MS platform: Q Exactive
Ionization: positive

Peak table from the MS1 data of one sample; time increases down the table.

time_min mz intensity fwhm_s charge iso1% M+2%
11.17 194.118 1.1e5 424 - - -
11.17 241.067 1.1e5 19 - - -
11.17 281.099 1.1e5 46 - - -
11.17 753.969 1.0e5 19 - - -
11.17 620.197 7.0e4 19 - - -
11.17 439.020 7.0e4 21 - - -
11.17 454.997 6.5e4 15 - - -
11.17 173.056 6.5e4 25 - - -
11.17 305.050 5.6e4 18 - - -
11.17 143.082 4.6e4 162 - - -
11.17 437.092 4.6e4 27 - - -
11.17 124.024 4.5e4 19 - - -
11.19 348.070 4.3e5 22 - - -
11.19 288.071 3.5e5 19 1 14 -
11.19 192.050 2.0e5 25 - - -
11.19 190.035 1.9e5 28 - - -
11.19 484.129 1.8e5 40 1 21 -
11.19 208.045 1.7e5 30 - - -
11.19 708.366 1.2e5 18 - - -
11.19 708.509 1.1e5 25 - - -
11.19 349.087 1.1e5 18 - - -
11.19 912.004 1.0e5 15 - - -
11.19 824.095 8.2e4 21 - - -
11.19 332.061 7.3e4 18 - - -
11.19 156.028 6.8e4 30 - - -
11.19 365.082 6.0e4 30 - - -
11.19 322.077 6.0e4 19 - - -
11.19 783.471 6.0e4 10 - - -
11.19 368.082 3.8e4 9 - - -
11.19 388.108 3.8e4 6 - - -
11.22 350.071 3.3e5 25 - - -
11.22 239.139 3.2e5 92 - - -
11.22 191.066 3.1e5 19 - - -
11.22 207.061 3.0e5 16 - - -
11.22 906.099 2.2e5 15 - - -
11.22 225.072 2.0e5 28 - - -
11.22 266.088 1.6e5 42 - - -
11.22 766.774 1.5e5 19 - - -
11.22 905.917 1.4e5 19 - - -
11.22 191.019 1.2e5 18 - - -
